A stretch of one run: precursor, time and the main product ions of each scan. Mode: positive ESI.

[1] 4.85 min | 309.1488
(53.0030,6)
(71.0499,17)
(193.1015,3)
(197.0959,4)
(211.1123,11)
(221.0969,6)
(223.0758,32)
(224.0808,3)
(225.0910,8)
(237.0911,6)
(238.0991,100)
(239.1047,17)
(251.1077,4)
(252.1144,8)
(266.0941,4)
(266.1294,6)
(267.1382,32)
(268.1416,4)
(281.1539,7)
(291.1385,4)
(294.1253,18)
(309.1490,29)

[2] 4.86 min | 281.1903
(55.0551,15)
(69.0706,14)
(83.0862,13)
(95.0860,43)
(107.0860,17)
(109.1016,25)
(133.1014,17)
(147.0804,16)
(161.0963,20)
(173.0963,49)
(185.0963,22)
(187.1119,31)
(197.0964,39)
(197.1328,25)
(199.1120,46)
(211.1119,100)
(212.1165,16)
(225.1276,96)
(226.1323,14)
(238.1355,16)
(239.1434,59)
(281.1901,98)

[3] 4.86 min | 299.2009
(55.0550,10)
(57.0706,13)
(64.0589,11)
(83.0860,15)
(85.0653,13)
(99.0808,11)
(147.0804,76)
(159.0804,12)
(161.0961,13)
(173.0962,41)
(184.0880,14)
(185.0963,12)
(187.1119,46)
(197.0957,12)
(199.1118,100)
(201.1275,41)
(211.1118,66)
(213.1273,57)
(225.1276,30)
(239.1429,18)
(281.1894,31)
(299.2004,24)

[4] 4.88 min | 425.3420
(81.0705,68)
(93.0704,43)
(95.0861,99)
(105.0704,43)
(107.0860,96)
(109.1016,82)
(119.0859,64)
(121.1015,100)
(133.1014,70)
(135.1171,79)
(145.1013,65)
(147.1171,91)
(149.1326,48)
(159.1170,52)
(161.1327,85)
(163.1486,36)
(173.1328,47)
(175.1484,42)
(187.1484,58)
(189.1641,36)
(201.1641,56)
(205.1590,36)

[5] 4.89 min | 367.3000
(81.0704,20)
(91.0546,13)
(93.0703,22)
(95.0860,22)
(105.0703,25)
(107.0859,27)
(109.1015,25)
(119.0857,25)
(121.1014,22)
(123.1169,13)
(133.1013,33)
(135.1168,27)
(145.1012,20)
(147.1169,100)
(149.1326,26)
(159.1168,14)
(161.1325,58)
(173.1324,11)
(175.1483,16)
(187.1481,12)
(189.1638,13)
(367.2992,14)

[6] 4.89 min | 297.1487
(67.0549,10)
(81.0705,18)
(93.0704,23)
(95.0860,62)
(119.0858,9)
(121.1016,9)
(133.1016,8)
(147.0807,8)
(175.0751,10)
(177.0547,23)
(199.0754,10)
(203.0703,50)
(205.0860,9)
(211.1115,16)
(213.0911,12)
(215.0704,26)
(241.0861,12)
(251.1430,10)
(269.1537,27)
(279.1383,28)
(282.0887,8)
(297.1484,100)

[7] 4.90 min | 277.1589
(64.0208,9)
(67.0549,14)
(79.0549,10)
(81.0705,14)
(93.0703,19)
(95.0860,12)
(107.0858,15)
(109.1017,10)
(119.0857,8)
(121.1016,11)
(135.1170,10)
(219.1170,29)
(231.1743,13)
(233.1329,13)
(234.1039,60)
(235.1115,68)
(236.1161,8)
(247.1119,19)
(248.1182,8)
(262.1353,67)
(263.1391,8)
(277.1585,100)

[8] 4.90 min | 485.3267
(81.0705,26)
(93.0704,23)
(95.0860,100)
(107.0861,47)
(109.1015,60)
(119.0858,40)
(121.1015,48)
(133.1015,47)
(135.1172,30)
(145.1011,33)
(147.1173,28)
(159.1172,32)
(173.1335,32)
(175.1479,37)
(187.1482,39)
(189.1640,24)
(191.1430,25)
(203.1434,25)
(205.1594,26)
(421.3111,27)
(467.3183,27)
(485.3261,47)

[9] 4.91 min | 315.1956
(71.0498,11)
(81.0704,5)
(99.0808,40)
(147.0804,42)
(171.0808,7)
(173.0961,22)
(184.0879,5)
(187.1117,14)
(189.1274,8)
(196.0882,5)
(197.0963,5)
(199.1117,34)
(211.1117,100)
(212.1152,9)
(217.1223,83)
(218.1255,8)
(223.1120,6)
(225.1269,8)
(237.1272,14)
(239.1424,8)
(279.1742,9)
(315.1955,5)

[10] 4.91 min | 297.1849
(55.0550,21)
(71.0497,10)
(81.0703,9)
(83.0861,21)
(95.0859,20)
(147.0805,8)
(173.0961,22)
(185.0960,10)
(187.1115,9)
(197.0963,21)
(199.1116,17)
(203.0701,11)
(211.1117,100)
(212.1152,12)
(215.1062,9)
(223.1116,9)
(225.1275,9)
(237.1270,23)
(239.1429,28)
(251.1428,11)
(279.1741,13)
(297.1843,9)

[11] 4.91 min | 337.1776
(64.0632,29)
(86.2381,2)
(91.8386,2)
(108.6437,2)
(148.1358,2)
(337.1777,100)

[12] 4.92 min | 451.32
(95.0860,60)
(107.0859,54)
(109.1016,55)
(119.0859,53)
(121.1015,55)
(133.1014,71)
(135.0807,100)
(135.1170,29)
(137.0963,89)
(145.1015,29)
(147.1169,42)
(149.0962,69)
(151.1117,28)
(159.1169,39)
(161.1327,34)
(171.1170,31)
(173.1328,36)
(175.1123,27)
(175.1483,26)
(185.1329,30)
(187.1481,33)
(189.1277,35)

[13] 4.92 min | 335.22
(81.0702,3)
(95.0862,2)
(107.0863,3)
(119.0857,3)
(121.1013,3)
(133.1019,3)
(134.9784,2)
(147.0446,9)
(147.1169,3)
(159.0440,5)
(160.0523,65)
(173.1328,2)
(175.0392,5)
(176.0471,100)
(177.0504,5)
(195.1008,4)
(211.1069,3)
(289.0888,3)
(294.2440,10)
(299.0715,5)
(317.0812,10)
(335.2194,68)

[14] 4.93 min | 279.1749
(81.0705,10)
(149.0236,14)
(195.1172,29)
(209.0965,17)
(209.1325,10)
(211.1120,69)
(218.1096,12)
(219.1176,23)
(221.0975,18)
(221.1325,29)
(223.1122,100)
(224.1164,13)
(235.1125,16)
(235.1482,27)
(236.1197,24)
(237.1277,64)
(246.1408,18)
(250.1353,16)
(251.1435,39)
(261.1658,43)
(264.1512,18)
(279.1750,73)

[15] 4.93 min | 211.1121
(141.0699,1)
(152.0617,1)
(153.0696,1)
(155.0856,3)
(165.0699,1)
(167.0858,2)
(168.0934,5)
(169.1014,1)
(178.0776,2)
(181.0650,12)
(181.1011,1)
(182.0686,1)
(183.0816,1)
(183.1170,5)
(184.1206,1)
(193.1014,5)
(194.1061,1)
(195.0807,3)
(196.0885,29)
(197.0919,3)
(211.1120,100)

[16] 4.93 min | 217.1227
(56.9656,5)
(119.0859,6)
(143.0859,5)
(147.0806,100)
(148.0840,7)
(156.0937,6)
(157.0111,9)
(159.0806,9)
(161.0963,16)
(171.1169,10)
(173.0965,9)
(175.1120,7)
(184.0885,37)
(185.0918,5)
(186.0808,4)
(187.1118,6)
(189.1277,15)
(195.0859,8)
(199.1121,47)
(200.1155,5)
(201.0910,7)
(217.1226,36)

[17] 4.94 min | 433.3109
(83.0497,34)
(93.0706,29)
(95.0860,48)
(105.0703,30)
(107.0859,53)
(109.1014,36)
(119.0860,40)
(121.1015,60)
(133.1014,72)
(135.0807,41)
(135.1172,30)
(137.0963,45)
(145.1013,36)
(147.1171,36)
(149.0963,100)
(159.1174,45)
(161.1324,34)
(171.1167,41)
(173.1326,39)
(185.1328,35)
(187.1482,36)
(433.3101,47)

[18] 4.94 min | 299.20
(81.0705,29)
(83.0861,9)
(121.0651,19)
(123.0807,47)
(147.0806,100)
(159.0806,30)
(161.0963,14)
(171.0808,10)
(173.0963,26)
(187.1119,20)
(197.0963,22)
(199.1119,12)
(201.1278,11)
(211.1120,35)
(212.1153,12)
(213.1278,31)
(221.1328,10)
(225.1272,9)
(239.1432,47)
(257.1538,29)
(281.1900,20)
(299.2004,12)

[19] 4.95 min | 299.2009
(81.0704,35)
(95.0860,10)
(121.0650,24)
(123.0806,51)
(147.0805,100)
(148.0838,22)
(159.0805,31)
(161.0961,15)
(171.0805,13)
(173.0962,28)
(187.1119,20)
(197.0961,25)
(199.1120,10)
(201.1275,11)
(211.1116,29)
(213.1276,28)
(214.1308,11)
(239.1430,46)
(240.1465,17)
(257.1535,29)
(258.1569,12)
(281.1898,15)

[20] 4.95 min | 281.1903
(55.0550,9)
(81.0704,10)
(83.0861,9)
(95.0860,30)
(109.1015,29)
(147.0805,13)
(159.0806,9)
(173.0962,40)
(185.0961,14)
(187.1118,34)
(195.1170,9)
(197.0962,26)
(199.1118,16)
(211.1118,90)
(212.1165,14)
(225.1274,57)
(238.1345,10)
(239.1429,50)
(252.1509,15)
(253.1582,10)
(266.1663,13)
(281.1899,100)

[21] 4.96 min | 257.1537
(64.0553,7)
(81.0704,100)
(109.0650,7)
(121.0650,86)
(123.0805,11)
(127.0753,8)
(131.0856,12)
(137.0963,8)
(147.0803,15)
(149.0959,10)
(159.0804,59)
(161.0961,26)
(171.0804,24)
(197.0961,59)
(197.1325,7)
(210.1038,13)
(211.1116,37)
(221.1325,23)
(229.0858,13)
(239.1430,77)
(240.1466,10)
(257.1537,35)

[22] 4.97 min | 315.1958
(67.0548,12)
(69.0704,13)
(71.0496,15)
(81.0703,22)
(83.0859,10)
(95.0858,20)
(99.0809,43)
(106.0863,10)
(107.0857,10)
(121.1013,13)
(147.0804,43)
(173.0962,25)
(187.1118,15)
(195.0650,15)
(199.1114,39)
(211.1116,100)
(212.1150,17)
(217.1221,80)
(225.1274,11)
(237.1266,20)
(239.1423,12)
(315.1955,32)

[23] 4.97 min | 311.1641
(98.0969,6)
(197.0953,5)
(209.0957,6)
(211.1115,41)
(223.1113,8)
(225.0907,8)
(233.0955,4)
(235.1113,10)
(236.0827,7)
(239.1063,9)
(250.1353,13)
(251.1063,42)
(251.1409,5)
(252.1098,7)
(260.1194,9)
(263.1061,15)
(265.1587,19)
(275.1425,14)
(278.1297,100)
(279.1330,11)
(293.1531,41)
(294.1565,5)

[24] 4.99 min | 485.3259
(81.0704,91)
(93.0702,41)
(95.0858,45)
(107.0858,59)
(109.1014,49)
(119.0856,39)
(121.1013,100)
(133.1011,92)
(135.1168,41)
(145.1011,52)
(147.1164,38)
(159.1167,46)
(161.1325,42)
(163.1479,44)
(173.1324,44)
(175.1480,54)
(187.1480,39)
(201.1637,52)
(205.1223,34)
(219.1378,27)
(327.2311,51)
(485.3282,35)

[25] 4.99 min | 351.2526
(67.0548,42)
(79.0547,47)
(81.0703,66)
(91.0545,36)
(93.0702,87)
(95.0859,48)
(105.0701,63)
(107.0858,64)
(119.0857,83)
(121.1013,65)
(131.0853,28)
(133.1012,96)
(135.1168,69)
(145.1010,38)
(147.1168,100)
(149.1323,49)
(159.1166,39)
(161.1324,72)
(171.1165,25)
(175.1479,26)
(241.1944,29)
(259.2054,94)

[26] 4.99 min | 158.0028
(55.9351,13)
(74.9380,12)
(76.9335,7)
(78.9975,18)
(88.9688,2)
(90.9481,3)
(92.9483,3)
(94.9437,2)
(97.0079,29)
(102.0916,5)
(106.9921,100)
(107.9504,2)
(115.9642,33)
(117.9596,22)
(125.0025,95)
(128.9507,16)
(133.9745,6)
(135.9453,7)
(135.9699,3)
(142.0777,5)
(146.9612,4)
(153.9557,2)

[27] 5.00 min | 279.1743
(67.0549,16)
(81.0704,26)
(95.0859,23)
(109.1015,13)
(149.0233,22)
(195.1168,36)
(211.1116,76)
(218.1089,13)
(219.1165,30)
(221.0966,27)
(221.1318,35)
(223.1116,100)
(224.1148,10)
(235.1121,12)
(235.1478,28)
(236.1188,20)
(237.1272,45)
(237.1631,14)
(246.1401,19)
(251.1428,11)
(261.1637,54)
(279.1742,39)

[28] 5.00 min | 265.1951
(81.0704,10)
(93.0702,9)
(95.0859,24)
(107.0859,9)
(109.1014,22)
(143.0858,9)
(145.1013,10)
(157.1012,27)
(159.1169,11)
(169.1011,16)
(171.1167,25)
(181.1010,33)
(183.1169,20)
(195.1168,78)
(209.1323,63)
(210.1373,10)
(222.1403,10)
(223.1480,54)
(236.1553,17)
(237.1639,16)
(250.1714,11)
(265.1949,100)

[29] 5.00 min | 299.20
(63.9885,14)
(81.0703,33)
(95.0860,15)
(121.0650,25)
(123.0806,46)
(147.0804,100)
(159.0807,33)
(161.0961,17)
(171.0810,16)
(173.0962,35)
(187.1118,33)
(197.0962,34)
(199.1116,29)
(211.1119,44)
(212.1156,15)
(213.1278,38)
(225.1274,16)
(239.1427,65)
(257.1534,34)
(281.1897,23)
(283.1289,15)
(299.2004,34)

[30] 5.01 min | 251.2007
(55.0549,7)
(67.0549,91)
(69.0705,9)
(79.0548,14)
(81.0704,100)
(85.0652,6)
(93.0703,28)
(95.0859,63)
(107.0859,26)
(109.1015,28)
(119.0858,6)
(121.1014,36)
(123.1170,19)
(131.0857,8)
(133.1013,7)
(135.1169,30)
(137.1324,9)
(145.1012,10)
(149.0961,12)
(149.1325,12)
(159.1167,7)
(163.1117,11)

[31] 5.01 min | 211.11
(56.9655,1)
(119.9575,1)
(137.0602,1)
(155.0722,1)
(155.0854,2)
(167.0859,2)
(168.0932,4)
(169.1004,1)
(178.0785,1)
(179.0905,1)
(181.0647,8)
(181.1006,1)
(182.0699,1)
(183.0802,1)
(183.1168,4)
(188.0958,2)
(193.1013,4)
(195.0800,3)
(196.0882,23)
(197.0950,7)
(211.1117,100)

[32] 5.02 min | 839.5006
(296.1589,3)
(309.1901,1)
(408.2582,2)
(472.2923,3)
(518.2949,46)
(519.2979,7)
(544.3173,2)
(573.3379,10)
(585.3379,2)
(601.3318,14)
(602.3375,3)
(627.3861,6)
(628.3840,1)
(632.3738,19)
(633.3749,4)
(645.3948,11)
(646.4054,1)
(712.4367,10)
(713.4385,2)
(811.5052,26)
(812.5065,8)
(839.5000,100)

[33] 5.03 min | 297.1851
(95.0860,10)
(97.0652,10)
(147.0809,10)
(173.0961,10)
(187.0756,17)
(197.0966,9)
(199.1124,10)
(209.0966,14)
(211.1117,100)
(212.1152,11)
(213.1273,26)
(219.1167,15)
(221.0960,19)
(223.1118,61)
(225.1271,12)
(236.1191,23)
(237.1273,48)
(250.1354,14)
(261.1639,10)
(279.1741,34)
(282.1248,26)
(297.1846,24)

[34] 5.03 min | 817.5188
(84.0810,3)
(100.1124,100)
(101.1157,4)
(128.1071,4)
(129.0658,3)
(156.1020,3)
(225.1232,2)
(256.1654,11)
(308.1967,12)
(336.1913,7)
(407.2657,11)
(435.2573,4)
(436.2572,2)

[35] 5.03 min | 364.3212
(57.0705,3)
(86.0604,3)
(88.0762,8)
(91.0547,100)
(92.0580,4)
(102.0917,5)
(118.0865,5)
(212.2370,2)
(242.2477,12)
(254.2475,3)
(256.2633,55)
(257.2666,5)
(272.2582,32)
(273.2613,3)
(364.3208,26)

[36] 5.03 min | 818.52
(84.0812,2)
(100.1125,100)
(101.1158,8)
(128.1073,5)
(129.0660,3)
(156.1023,2)
(225.1233,2)
(256.1656,11)
(257.1687,2)
(308.1971,11)
(309.2004,2)
(336.1909,5)
(407.2658,10)
(408.2693,3)
(435.2587,3)

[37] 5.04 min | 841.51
(473.2887,5)
(518.2957,42)
(519.2983,70)
(520.3013,18)
(573.3416,6)
(574.3398,18)
(575.3434,6)
(601.3288,8)
(602.3347,22)
(603.3389,7)
(628.3899,11)
(632.3749,15)
(633.3780,38)
(634.3801,12)
(645.3974,7)
(646.3984,17)
(647.3958,7)
(713.4401,17)
(714.4424,8)
(812.5086,43)
(813.5123,22)
(841.5059,100)

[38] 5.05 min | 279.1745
(67.0549,13)
(81.0705,19)
(95.0859,19)
(149.0235,31)
(193.1010,10)
(195.1169,38)
(211.1119,71)
(218.1085,12)
(219.1170,29)
(221.0967,28)
(221.1321,34)
(223.1118,100)
(224.1145,11)
(235.1120,12)
(235.1482,31)
(236.1191,22)
(237.1275,53)
(237.1629,11)
(246.1402,21)
(251.1435,12)
(261.1637,54)
(279.1744,40)

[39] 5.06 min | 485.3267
(63.9948,100)
(69.0705,46)
(81.0706,58)
(93.0704,52)
(95.0859,64)
(97.1016,68)
(107.0860,82)
(109.1016,66)
(119.0857,66)
(121.1012,80)
(123.1172,42)
(133.1011,68)
(135.1168,53)
(145.1014,46)
(147.1170,66)
(159.1172,56)
(171.1163,40)
(173.1327,50)
(175.1485,52)
(187.1491,47)
(201.1278,39)
(203.1434,40)

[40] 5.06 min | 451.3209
(83.0497,58)
(93.0703,41)
(95.0860,83)
(105.0701,44)
(107.0858,79)
(109.1016,73)
(119.0858,81)
(121.1014,93)
(133.1013,100)
(135.0807,41)
(135.1168,49)
(145.1012,65)
(147.1168,57)
(149.0961,51)
(159.1169,72)
(161.1324,51)
(171.1169,51)
(173.1326,63)
(175.1482,44)
(185.1325,55)
(187.1483,55)
(199.1483,41)

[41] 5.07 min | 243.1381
(64.0852,2)
(147.0803,2)
(159.0805,5)
(159.1170,2)
(171.0806,4)
(172.0869,2)
(173.0961,29)
(174.0998,3)
(187.1118,24)
(188.1152,2)
(197.0961,22)
(198.1000,3)
(199.1117,4)
(201.0907,2)
(201.1273,6)
(210.1044,2)
(215.1067,77)
(215.1422,3)
(216.1102,9)
(225.1275,2)
(228.1152,2)
(243.1379,100)

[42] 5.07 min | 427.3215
(81.0705,33)
(95.0859,72)
(105.0701,29)
(107.0859,55)
(109.1016,41)
(119.0858,37)
(121.1013,59)
(123.1170,29)
(133.1013,100)
(135.1169,33)
(145.1016,33)
(147.1171,52)
(149.1325,41)
(159.1168,38)
(161.1327,57)
(163.1481,31)
(173.1326,24)
(175.1483,25)
(187.1480,37)
(189.1643,29)
(201.1636,27)
(208.1336,48)

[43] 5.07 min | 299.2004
(95.0859,5)
(147.0805,14)
(173.0962,15)
(185.0962,11)
(187.1119,21)
(197.0963,19)
(198.1032,11)
(199.1118,35)
(200.1171,15)
(201.1271,10)
(211.1119,52)
(212.1162,12)
(213.1275,100)
(214.1312,10)
(215.1427,5)
(225.1272,21)
(227.1432,6)
(239.1431,9)
(265.1587,17)
(266.1633,8)
(281.1900,20)
(299.2006,84)

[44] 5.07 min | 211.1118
(155.0857,2)
(167.0856,1)
(168.0935,4)
(169.1002,1)
(178.0778,1)
(181.0648,7)
(182.0685,1)
(183.0804,1)
(183.1169,5)
(184.1207,1)
(193.1012,4)
(194.1056,1)
(195.0802,1)
(196.0883,21)
(197.0920,2)
(211.1118,100)

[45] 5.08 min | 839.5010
(64.0558,18)
(177.0916,2)
(183.0664,1)
(232.1096,2)
(372.2301,1)
(408.2615,2)
(472.2923,2)
(518.2953,38)
(519.3003,6)
(573.3387,10)
(585.3351,2)
(601.3322,10)
(602.3353,2)
(627.3851,5)
(632.3742,19)
(633.3779,5)
(645.3925,9)
(646.3997,2)
(712.4378,9)
(811.5079,22)
(812.5051,7)
(839.5005,100)

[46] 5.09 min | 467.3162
(64.0552,45)
(81.0705,32)
(95.0860,79)
(107.0859,70)
(109.1014,59)
(119.0859,51)
(121.1014,83)
(133.1014,70)
(135.0806,100)
(135.1170,42)
(137.0962,72)
(145.1011,34)
(147.1171,38)
(149.0966,54)
(149.1328,37)
(151.1118,44)
(159.1168,39)
(161.1328,39)
(171.1167,32)
(173.1326,49)
(187.1483,42)
(199.1484,34)

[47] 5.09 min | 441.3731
(69.0706,21)
(81.0705,67)
(83.0861,18)
(93.0704,17)
(95.0860,100)
(105.0704,15)
(107.0860,32)
(109.1016,48)
(119.0859,22)
(121.1014,33)
(123.1171,36)
(133.1013,26)
(135.1170,37)
(137.1326,69)
(145.1016,18)
(147.1169,27)
(149.1327,25)
(159.1169,22)
(161.1327,21)
(173.1325,17)
(175.1485,16)
(187.1483,21)

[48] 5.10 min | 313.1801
(64.0368,12)
(69.0706,6)
(81.0704,7)
(91.0546,6)
(95.0861,8)
(107.0858,7)
(109.1016,6)
(121.1014,9)
(133.1013,9)
(171.1171,7)
(197.0960,7)
(199.1115,10)
(201.0910,8)
(209.0965,17)
(211.1122,15)
(227.1069,100)
(228.1109,12)
(267.1765,7)
(267.2102,9)
(277.1583,6)
(295.1689,10)
(313.1802,31)

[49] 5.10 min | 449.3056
(95.0859,48)
(107.0859,98)
(119.0858,41)
(121.1015,93)
(133.1014,84)
(135.0807,82)
(145.1012,56)
(147.1170,55)
(149.0962,100)
(159.1170,56)
(161.1325,44)
(163.1483,66)
(171.1168,42)
(173.1325,59)
(185.1326,65)
(187.1481,55)
(189.1273,43)
(191.1436,44)
(199.1483,48)
(215.1433,46)
(403.2995,80)
(449.3063,42)

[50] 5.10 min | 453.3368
(69.0705,39)
(81.0705,59)
(95.0860,100)
(105.0705,36)
(107.0859,85)
(109.1015,90)
(119.0858,70)
(121.1015,80)
(123.1170,37)
(133.1013,86)
(135.1170,68)
(145.1012,57)
(147.1169,46)
(159.1170,69)
(161.1327,50)
(163.1482,39)
(173.1325,65)
(175.1483,41)
(185.1328,37)
(187.1481,55)
(201.1639,57)
(215.1796,42)

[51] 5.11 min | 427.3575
(64.0425,21)
(69.0705,20)
(81.0704,66)
(83.0860,19)
(95.0859,100)
(107.0859,23)
(109.1014,51)
(119.0857,22)
(121.1014,33)
(123.1169,38)
(133.1013,23)
(135.1169,33)
(137.1326,81)
(145.1011,24)
(147.1169,22)
(149.1324,23)
(159.1168,24)
(161.1328,18)
(173.1327,22)
(185.1329,17)
(187.1479,19)
(201.1643,16)

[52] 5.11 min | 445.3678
(63.9977,30)
(81.0704,58)
(95.0859,100)
(107.0858,51)
(109.1015,51)
(119.0857,57)
(121.1013,60)
(123.1172,34)
(133.1011,32)
(135.1168,56)
(145.1012,35)
(147.1168,42)
(149.1323,34)
(159.1168,33)
(161.1323,62)
(163.1481,34)
(175.1481,43)
(187.1479,34)
(189.1635,46)
(191.1795,52)
(201.1633,41)
(203.1791,32)

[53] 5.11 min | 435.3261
(81.0704,46)
(95.0860,85)
(107.0859,96)
(109.1015,76)
(119.0859,68)
(121.1015,100)
(133.1013,75)
(135.1169,61)
(145.1013,57)
(147.1169,75)
(149.0962,51)
(157.1011,45)
(159.1169,75)
(161.1328,44)
(171.1166,50)
(173.1324,82)
(175.1474,41)
(185.1324,44)
(187.1481,65)
(199.1482,51)
(201.1637,45)
(435.3270,66)

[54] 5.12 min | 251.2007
(55.0549,6)
(67.0549,92)
(69.0705,10)
(79.0548,14)
(81.0704,100)
(85.0653,8)
(93.0703,26)
(95.0859,65)
(107.0859,24)
(109.1014,31)
(119.0856,8)
(121.1014,37)
(123.1171,18)
(131.0857,9)
(133.1012,6)
(135.1169,30)
(137.1325,10)
(145.1012,10)
(149.0961,10)
(149.1325,10)
(159.1171,7)
(163.1116,12)

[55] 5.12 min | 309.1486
(69.0341,18)
(197.0960,7)
(209.0961,7)
(211.1114,10)
(223.1115,9)
(234.1033,9)
(238.0990,8)
(239.1053,6)
(239.1423,16)
(248.1195,22)
(249.1273,27)
(251.1066,57)
(252.1133,25)
(263.1427,22)
(265.1216,10)
(266.1299,100)
(267.1374,96)
(268.1408,11)
(281.1535,13)
(291.1377,8)
(294.1253,13)
(309.1490,8)

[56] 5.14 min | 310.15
(69.0341,21)
(197.0963,8)
(209.0966,9)
(211.1116,9)
(223.1116,8)
(234.1030,9)
(239.1426,14)
(248.1195,18)
(249.1264,25)
(250.1310,9)
(251.1065,49)
(252.1121,33)
(253.1181,8)
(263.1429,18)
(264.1461,10)
(265.1220,7)
(266.1299,80)
(267.1366,100)
(268.1410,34)
(281.1535,9)
(291.1381,7)
(294.1248,10)

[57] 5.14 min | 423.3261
(69.0705,34)
(81.0704,48)
(83.0860,31)
(95.0859,77)
(107.0858,65)
(109.1015,76)
(119.0857,51)
(121.1014,65)
(123.1169,38)
(133.1012,45)
(135.1169,46)
(145.1011,65)
(147.1169,48)
(159.1168,46)
(161.1324,38)
(171.1166,38)
(173.1324,42)
(175.1481,40)
(185.1324,46)
(187.1481,100)
(199.1480,42)
(201.1638,44)

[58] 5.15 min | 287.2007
(64.0203,10)
(107.0859,19)
(109.1015,10)
(119.0856,18)
(121.1014,18)
(133.1012,19)
(135.0806,17)
(145.1008,11)
(149.0959,15)
(157.1008,11)
(159.1167,13)
(171.1166,16)
(173.1324,10)
(175.1116,15)
(185.1325,19)
(189.1271,13)
(213.1637,15)
(227.1791,26)
(231.1742,100)
(259.2057,14)
(269.1895,13)
(287.2002,23)

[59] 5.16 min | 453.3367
(64.0533,42)
(69.0705,57)
(81.0705,43)
(83.0861,78)
(95.0860,68)
(97.1016,98)
(107.0859,84)
(109.1016,70)
(119.0858,87)
(121.1014,100)
(123.1169,36)
(133.1013,99)
(135.1170,57)
(147.1169,100)
(159.1169,53)
(161.1324,62)
(173.1328,55)
(175.1483,70)
(187.1483,50)
(189.1638,54)
(193.1223,36)
(235.1690,35)

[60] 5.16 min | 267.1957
(55.0549,5)
(63.9885,9)
(63.9923,5)
(67.0549,6)
(71.0862,100)
(81.0704,7)
(83.0861,8)
(91.0545,6)
(93.0703,4)
(95.0858,6)
(99.0809,42)
(107.0495,8)
(107.0857,4)
(121.1015,6)
(133.1012,8)
(135.0808,4)
(137.0958,4)
(149.0960,13)
(151.1117,16)
(161.0960,4)
(197.0968,5)
(252.1134,5)

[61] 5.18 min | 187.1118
(55.9352,2)
(64.0121,3)
(79.0547,3)
(88.0221,2)
(117.0700,2)
(121.0651,2)
(128.9509,2)
(131.0856,14)
(141.0699,3)
(144.0936,2)
(145.0648,7)
(145.1012,5)
(146.0728,3)
(154.0780,2)
(158.0726,21)
(159.0805,45)
(159.1167,14)
(160.0837,3)
(169.1010,6)
(172.0882,32)
(173.0917,1)
(187.1117,100)

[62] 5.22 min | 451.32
(95.0860,73)
(107.0859,93)
(109.1014,64)
(119.0857,74)
(121.1014,82)
(133.1013,95)
(135.1169,46)
(145.1012,72)
(147.1169,83)
(159.1169,65)
(161.1325,65)
(171.1168,54)
(173.1326,75)
(175.1481,48)
(185.1326,63)
(187.1483,87)
(191.1430,41)
(199.1480,58)
(201.1639,64)
(213.1634,49)
(215.1793,97)
(405.3156,100)

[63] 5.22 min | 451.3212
(95.0860,79)
(107.0859,90)
(109.1015,81)
(119.0858,89)
(121.1014,87)
(133.1014,100)
(135.1170,53)
(145.1013,67)
(147.1169,77)
(159.1169,72)
(161.1326,68)
(173.1325,77)
(175.1483,53)
(185.1326,64)
(187.1483,79)
(199.1483,55)
(201.1640,50)
(213.1640,47)
(215.1795,87)
(217.1588,43)
(405.3155,61)
(406.3182,42)

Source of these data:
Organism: Euphorbiaceae
Mass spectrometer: Q-Exactive Plus
Preparation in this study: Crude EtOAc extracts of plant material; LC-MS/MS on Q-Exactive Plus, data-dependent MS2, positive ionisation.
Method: Q-Exactive Plus, ddMS2, positive mode
Extract: ethyl acetate
Material: plant crude extract
Setting: New Caledonia
Dataset: New Caledonian Euphorbiaceae part2
